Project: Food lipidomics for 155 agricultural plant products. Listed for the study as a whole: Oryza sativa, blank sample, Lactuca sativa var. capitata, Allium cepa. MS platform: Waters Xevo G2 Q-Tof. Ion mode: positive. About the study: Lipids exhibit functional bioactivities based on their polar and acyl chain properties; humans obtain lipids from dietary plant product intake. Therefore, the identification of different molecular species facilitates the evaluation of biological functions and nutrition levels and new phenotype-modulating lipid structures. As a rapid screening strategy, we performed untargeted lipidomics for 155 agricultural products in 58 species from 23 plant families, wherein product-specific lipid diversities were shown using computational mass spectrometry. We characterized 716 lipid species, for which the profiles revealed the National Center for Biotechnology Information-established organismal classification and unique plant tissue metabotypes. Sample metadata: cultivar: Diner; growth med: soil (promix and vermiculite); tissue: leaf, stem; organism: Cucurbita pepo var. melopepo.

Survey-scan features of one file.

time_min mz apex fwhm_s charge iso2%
5.43 826.676 2.8e4 8 1 -
5.43 535.429 2.6e4 12 1 11
5.43 638.607 2.4e4 8 - -
5.43 749.623 1.6e4 8 1 16
5.43 668.618 1.2e4 8 1 -
5.43 784.659 7.2e3 12 - -
5.43 808.668 7.0e3 6 - -
5.43 545.507 5.9e3 18 1 -
5.43 785.659 5.8e3 8 - -
5.43 640.614 2.8e3 8 - -
5.43 784.570 1.6e3 23 - -
5.47 814.630 7.1e3 12 1 -
5.47 976.738 2.8e3 12 1 -
5.47 757.559 2.6e3 37 - -
5.47 842.670 1.7e3 10 - -
5.50 852.670 4.7e4 9 1 21
5.50 858.704 1.9e4 7 - -
5.50 812.615 1.6e4 12 1 -
5.50 1044.759 9.4e3 9 1 -
5.50 870.625 3.7e3 28 - -
5.53 893.542 2.3e5 8 1 41
5.53 800.616 2.4e4 12 1 13
5.53 639.578 2.2e3 6 - -
5.58 892.536 1.4e4 9 - -
5.60 641.631 4.1e3 12 - -
5.60 867.689 1.9e3 9 - -
5.62 854.689 1.2e5 7 1 20
5.62 1072.776 1.6e4 5 1 -
5.62 563.505 1.1e4 7 1 4
5.62 828.676 3.8e3 9 - -
5.62 593.603 1.9e3 7 - -
5.62 423.275 1.8e3 7 - -
5.66 1044.778 1.7e4 7 1 31
5.66 652.626 1.3e4 7 1 -
5.66 554.444 2.2e3 7 - -
5.69 682.636 2.4e5 7 1 13
5.74 826.634 8.2e4 7 1 18
5.74 872.721 5.4e4 7 1 17
5.74 710.667 6.1e3 8 1 -
5.76 887.573 3.5e3 9 - -
5.76 816.651 2.9e3 16 1 -
5.76 894.711 1.9e3 7 - -
5.78 869.557 9.9e3 7 1 -
5.78 814.636 6.5e3 9 1 -
5.78 887.567 4.0e3 10 - -
5.78 1000.758 3.6e3 10 1 -
5.78 778.538 2.3e3 41 - -
5.78 780.555 2.0e3 46 1 -
5.78 391.286 1.6e3 41 - -
5.82 1052.777 1.6e4 12 1 -
5.82 535.427 1.9e3 14 - -
5.86 830.686 4.8e4 8 1 15
5.86 684.649 2.3e4 7 1 -
5.86 517.295 1.1e4 9 - -
5.86 519.295 1.1e4 6 - -
5.89 854.706 1.3e4 7 - -
5.89 1002.760 2.6e3 10 1 -
5.92 666.638 1.1e5 7 1 11
5.92 856.703 4.2e4 11 1 15
5.92 696.648 2.5e4 7 1 -
5.92 1046.789 1.2e4 5 1 -
5.92 798.638 8.1e3 9 1 22
5.92 868.680 2.8e3 14 - -
5.95 882.700 4.7e3 7 - -
5.98 840.646 1.3e4 8 1 -
5.98 841.648 6.7e3 11 1 22
5.98 1072.790 5.9e3 8 1 19
5.98 489.472 2.2e3 6 - -
5.98 886.739 2.1e3 7 - -
6.01 818.685 9.8e3 6 1 -
6.01 783.649 5.8e3 9 1 19
6.01 516.512 2.4e3 9 1 -
6.01 765.630 2.2e3 10 - -
6.03 830.682 6.5e4 6 1 -
6.03 828.647 4.3e4 7 1 -
6.03 747.605 8.8e3 19 1 22
6.03 765.617 1.7e3 17 - -
6.05 871.804 1.7e3 5 - -
6.07 871.572 1.1e6 8 1 18
6.07 871.897 6.7e3 5 - -
6.07 593.273 1.9e3 12 1 -
6.07 898.653 1.7e3 36 - -
6.09 668.655 3.2e4 8 1 -
6.09 1054.791 2.4e3 10 1 -
6.09 648.609 2.4e3 6 - -
6.09 873.456 1.8e3 6 - -
6.12 844.695 4.3e3 8 - -
6.15 832.700 8.7e4 9 1 19
6.15 1022.785 3.5e4 7 1 20
6.15 401.290 9.0e3 11 1 -
6.15 569.433 7.8e3 17 1 -
6.15 568.427 4.8e3 11 - -
6.15 815.673 3.0e3 9 - -
6.15 1459.938 2.3e3 17 - -
6.18 710.664 6.7e4 8 1 11
6.18 680.655 1.2e4 11 - -
6.18 782.643 1.1e4 9 1 -
6.18 1048.801 6.0e3 10 - -
6.18 397.381 2.0e3 8 - -
6.18 797.664 1.8e3 11 - -
6.18 507.479 1.6e3 19 - -
6.22 884.717 3.8e3 10 - -
6.25 854.660 3.8e4 7 1 -
6.25 1458.942 2.5e3 19 - -
6.25 894.556 1.6e3 13 - -
6.28 858.713 1.1e4 11 1 22
6.28 842.659 6.1e3 7 1 -
6.28 688.490 1.8e3 45 1 -
6.30 1030.788 1.2e4 5 1 25
6.33 535.428 1.6e3 14 - -
6.33 870.685 1.6e3 20 - -
6.34 830.662 4.1e3 8 1 -
6.34 712.680 4.0e3 6 1 -
6.34 682.674 3.0e3 8 - -
6.34 1460.951 2.0e3 19 1 -
6.36 648.606 1.3e4 5 1 10
6.36 739.475 2.7e3 6 - -
6.36 738.482 1.7e3 6 - -
6.40 694.668 2.2e4 6 1 -
6.40 1024.799 5.6e3 7 1 22
6.40 724.684 1.8e3 6 - -
6.42 553.438 3.7e4 17 1 8
6.42 552.430 1.5e4 15 - -
6.42 491.480 4.4e3 8 1 -
6.50 856.673 9.1e3 7 1 -
6.50 858.707 6.3e3 6 1 15
6.50 868.680 2.2e3 7 1 -
6.52 829.704 5.7e3 4 1 19
6.52 814.665 3.3e3 4 1 -
6.54 1050.816 4.2e3 6 1 -
6.54 535.505 3.3e3 4 - -
6.56 517.496 6.6e3 6 1 12
6.58 1032.805 2.8e3 5 1 27
6.58 782.646 2.0e3 7 1 23
6.59 696.684 8.0e3 5 1 -
6.62 860.731 1.2e4 5 1 -
6.65 862.739 1.9e3 6 1 -
6.65 1462.961 1.7e3 11 1 39
6.67 535.507 7.3e3 17 - -
6.69 912.745 1.7e3 5 1 -
6.71 552.533 2.4e3 14 - -
6.71 505.492 1.9e3 3 - -
6.72 882.690 2.8e3 6 - -
6.72 894.545 1.6e3 5 1 -
6.73 720.647 3.8e3 4 1 17
6.74 536.511 2.8e3 18 - -
6.76 670.634 2.1e3 4 1 -
6.76 535.426 1.7e3 8 - -
6.77 749.620 1.8e3 7 - -
6.79 807.539 5.1e3 5 1 -
6.80 1008.807 7.0e3 4 1 18
6.80 805.541 4.5e3 6 1 -
6.80 681.635 2.5e3 3 - -
6.81 716.669 3.2e4 5 1 17
6.81 698.659 2.0e3 5 1 61
6.81 749.626 1.8e3 6 1 -
6.87 756.553 1.7e3 34 1 -
6.88 296.259 5.1e3 5 1 -
6.88 557.532 2.5e3 5 - -
6.89 864.631 2.6e4 5 1 26
6.89 574.556 5.0e3 5 1 13
6.89 922.681 3.0e3 3 1 -
6.90 922.692 2.1e3 6 - -
6.93 893.543 1.8e3 20 - -
6.97 519.513 2.3e4 6 1 8
6.98 714.655 3.0e3 5 1 12
7.00 580.466 1.7e3 8 - -
7.02 654.654 4.9e3 4 1 -
7.03 766.649 2.0e4 5 1 -
7.03 748.614 7.1e3 8 1 -
7.03 855.518 6.3e3 6 1 105
7.03 747.606 2.9e3 6 - -
7.07 688.491 1.8e3 17 1 -
7.07 1010.823 1.7e3 6 - -
7.09 812.656 7.7e4 5 1 19
7.09 795.628 1.6e4 5 1 18
7.09 853.684 1.1e4 5 1 25
7.09 197.081 7.9e3 7 1 -
7.09 698.591 7.5e3 8 - -
7.09 901.529 5.0e3 5 1 103
7.09 545.531 2.4e3 9 1 -
7.11 750.634 3.7e3 9 - -
7.11 545.523 2.4e3 7 - -
7.13 768.666 1.4e4 6 1 -
7.13 859.540 4.7e3 6 1 18
7.13 751.639 3.1e3 8 1 10
7.15 890.724 9.6e4 5 1 22
7.15 751.633 4.0e3 8 1 7
7.15 895.681 2.4e3 5 - -
7.17 931.754 7.0e3 5 1 29
7.18 858.539 1.7e3 2 - -
7.20 595.481 2.9e3 17 - -
7.22 594.479 6.2e3 8 - -
7.22 533.528 2.8e3 5 - -
7.24 563.539 3.2e3 11 - -
7.27 840.707 1.6e3 5 - -
7.33 866.723 4.5e3 5 1 -
7.39 534.423 1.7e3 11 - -
7.41 933.764 5.9e3 5 1 25
7.41 444.375 1.9e3 11 - -
7.43 892.738 6.3e4 5 1 22
7.45 784.731 7.8e4 6 1 18
7.45 873.599 6.6e3 6 1 106
7.45 749.693 3.7e3 8 - -
7.45 766.717 3.6e3 8 - -
7.45 750.699 3.1e3 5 1 -
7.47 547.545 1.6e4 8 1 -
7.47 854.722 2.5e3 5 1 -
7.49 409.382 2.6e3 10 1 -
7.51 704.631 1.3e4 6 1 11
7.51 916.797 2.8e3 5 1 -
7.53 918.772 1.7e3 8 - -
7.56 1181.784 2.5e3 5 1 -
7.56 147.932 1.9e3 12 - -
7.56 1179.787 1.9e3 9 1 -
7.56 688.492 1.8e3 14 - -
7.57 537.442 9.2e4 14 1 9
7.57 536.436 8.7e4 21 - -
7.57 766.690 3.5e3 8 1 -
7.57 149.932 1.7e3 19 - -
7.57 445.381 1.6e3 10 1 -
7.57 190.958 1.6e3 17 - -
7.59 581.435 1.4e4 9 1 11
7.59 177.164 1.6e3 14 - -
7.60 535.428 1.8e4 9 - -
7.60 553.439 7.5e3 7 1 15
7.60 754.685 1.8e3 8 1 12
7.64 722.715 2.3e4 6 1 14
7.64 782.721 4.7e3 6 1 -
7.64 687.680 2.8e3 6 1 -
7.66 868.737 1.0e5 6 1 20
7.66 909.764 8.4e3 7 1 28
7.66 654.620 2.2e3 9 - -
7.68 894.752 3.2e4 6 1 20
7.68 694.611 2.9e3 5 1 -
7.71 936.783 1.9e3 8 1 -
7.71 942.814 1.9e3 6 - -
7.73 872.580 1.6e3 8 1 -
7.75 781.708 1.7e3 8 - -
7.79 880.716 5.4e3 5 - -
7.81 766.648 4.9e5 7 1 18
7.81 808.683 3.8e3 7 1 -
7.81 844.744 1.9e3 8 - -
7.81 706.641 1.7e3 11 1 -
7.81 767.526 1.6e3 6 - -
7.84 857.521 1.9e4 8 1 12
7.84 855.520 1.7e4 8 1 -
7.84 749.621 1.4e4 7 1 20
7.84 771.605 5.2e3 7 - -
7.84 807.681 2.9e3 8 - -
7.84 151.074 1.7e3 7 - -
7.84 787.569 1.7e3 6 - -
7.84 788.591 1.7e3 6 - -
7.84 720.703 1.6e3 8 - -
7.87 806.720 2.0e3 7 - -
7.91 911.781 5.1e3 8 1 -
7.93 870.755 5.0e4 6 1 18
7.93 944.837 1.9e3 6 - -
7.93 875.717 1.7e3 6 1 -
7.95 872.577 1.8e3 28 - -
7.97 896.768 1.2e4 10 - -
7.99 794.723 4.5e3 11 1 -
8.03 852.793 8.8e3 4 1 -
8.03 658.611 3.6e3 5 - -
8.03 943.665 1.7e3 5 - -
8.05 897.772 7.7e3 10 - -
8.05 937.791 1.7e3 3 - -
8.06 854.804 1.7e3 4 - -
8.06 659.615 1.7e3 5 - -
8.07 783.730 2.4e3 3 - -
8.08 898.775 2.5e3 10 - -
8.09 782.719 3.4e3 3 - -
8.09 820.737 4.1e3 7 1 21
8.09 871.565 2.2e3 7 - -
8.10 922.788 1.6e3 4 1 38
8.11 688.491 1.8e3 7 1 -
8.12 808.734 5.0e3 3 - -
8.12 409.382 2.6e3 12 - -
8.12 808.740 4.4e3 9 - -
8.13 682.647 7.3e3 4 1 14
8.14 809.740 2.9e3 7 1 -
8.16 708.664 2.3e3 6 1 23
8.17 846.752 2.7e4 5 1 18
8.17 887.776 2.8e3 4 1 -
8.18 871.577 1.9e3 6 - -
8.21 872.769 1.8e4 5 1 18
8.21 913.796 1.8e3 6 1 -
8.27 790.777 5.4e3 6 1 20
8.27 834.751 2.9e3 5 1 12
8.29 796.737 5.5e3 7 1 -
8.29 834.743 1.6e3 3 - -
8.29 391.283 1.6e3 23 - -
8.30 898.783 8.1e3 8 - -
8.30 900.794 1.6e3 7 1 -
8.31 871.574 1.9e3 19 - -
8.32 672.628 6.8e3 5 1 -
8.32 899.787 4.5e3 8 - -
8.34 537.433 2.2e3 3 - -
8.38 822.751 7.2e3 8 1 24
8.39 995.859 4.1e3 5 - -
8.41 996.863 1.9e3 5 - -
8.41 994.857 6.3e3 5 - -
8.47 848.767 1.2e4 6 1 -
8.50 850.772 4.4e3 5 - -
8.50 810.752 4.2e3 10 - -
8.52 850.760 3.5e3 2 1 17
8.52 811.755 2.4e3 10 - -
8.55 632.632 7.0e3 5 1 -
8.55 834.704 1.9e3 2 - -
8.55 686.642 4.5e3 5 1 -
8.56 832.724 1.8e3 5 1 -
8.57 835.721 2.0e3 3 - -
8.58 831.717 4.2e3 4 - -
8.58 673.589 2.3e3 5 1 -
8.59 834.712 2.7e3 5 - -
8.59 836.766 4.7e3 8 1 -
8.60 690.616 6.7e3 7 1 -
8.60 875.787 4.3e3 11 1 -
8.61 395.366 2.5e3 7 - -
8.62 874.783 7.1e3 6 - -
8.63 871.565 1.8e3 4 - -
8.64 901.805 2.1e3 8 - -
8.64 837.789 2.0e3 2 - -
8.65 871.572 2.2e3 10 - -
8.66 900.800 3.6e3 9 - -
8.66 536.441 2.4e3 3 - -
8.68 410.387 2.8e3 6 - -
8.69 409.382 8.0e3 5 - -
8.70 704.633 8.6e3 6 1 -
8.70 840.756 1.8e3 5 1 -
8.71 862.785 1.6e3 5 1 -
8.75 824.768 7.1e3 6 1 21
8.75 964.810 4.6e3 7 1 -
8.76 690.617 9.0e3 6 1 -
8.78 673.587 3.1e3 4 1 16
8.79 673.592 2.7e3 5 1 18
8.79 170.130 1.6e3 4 - -
8.80 850.784 6.8e3 6 1 -
8.80 536.436 2.4e3 8 - -
8.82 1023.897 2.1e3 6 1 -
8.83 1022.889 3.0e3 6 - -
8.83 852.792 1.8e3 6 1 -
8.83 646.648 1.7e3 3 - -
8.87 790.739 5.0e3 5 1 -
8.90 876.800 4.9e3 8 - -
8.92 877.803 2.6e3 8 - -
8.92 676.611 1.8e3 5 1 -
8.94 692.633 9.4e3 6 1 14
8.94 675.607 3.0e3 6 - -
8.94 902.820 2.0e3 3 - -
8.94 391.285 1.6e3 34 - -
8.94 397.382 2.1e3 5 1 -
8.94 902.809 1.8e3 3 - -
8.95 536.440 1.6e3 4 - -
8.97 902.819 1.6e3 4 - -
8.98 838.786 2.4e3 9 - -
8.98 871.573 1.8e3 12 - -
8.98 952.839 1.6e3 2 - -
8.99 545.507 1.1e4 6 1 12
8.99 693.631 2.2e3 4 - -
8.99 831.766 1.9e3 6 1 -
9.03 536.438 1.6e3 9 - -
9.08 660.663 2.4e4 6 1 12
9.09 643.638 4.4e3 5 1 10
9.10 391.281 1.9e3 5 1 -
9.16 828.781 2.6e3 5 1 32
9.18 848.747 2.1e3 6 1 -
9.21 1033.868 4.2e3 6 1 -
9.21 747.608 1.7e3 7 1 28
9.23 992.841 2.3e4 9 1 26
9.25 830.707 3.2e3 7 - -
9.28 831.719 1.3e4 6 1 16
9.30 431.351 6.2e3 5 1 -
9.35 694.650 1.7e3 7 1 33
9.36 694.642 1.6e3 4 1 35
9.36 819.776 2.4e3 4 - -
9.37 409.381 2.7e3 9 - -
9.39 818.773 2.4e3 2 - -
9.43 830.776 2.2e3 3 1 -
9.44 662.679 5.2e3 5 1 19
9.48 909.830 3.4e3 2 - -
9.48 859.799 2.0e3 4 - -
9.50 908.818 4.5e3 5 1 22
9.50 860.805 1.6e3 4 - -
9.51 545.507 9.1e3 6 1 -
9.52 688.491 1.7e3 8 1 -
9.55 871.578 1.7e3 7 1 -
9.56 930.846 1.7e3 5 1 18
9.63 688.696 9.4e3 5 1 19
9.66 391.282 1.6e3 9 - -
9.68 1020.874 1.2e4 9 1 -
9.69 1061.901 2.3e3 7 1 34
9.73 908.821 7.4e3 6 1 30
9.78 391.284 1.8e3 16 - -
9.79 846.806 1.7e3 7 1 29
9.84 638.680 2.6e3 4 1 -
9.89 899.838 1.7e3 5 - -
9.89 858.805 2.2e3 5 - -
10.00 690.714 1.6e3 5 1 -
10.01 147.932 1.7e3 2 - -
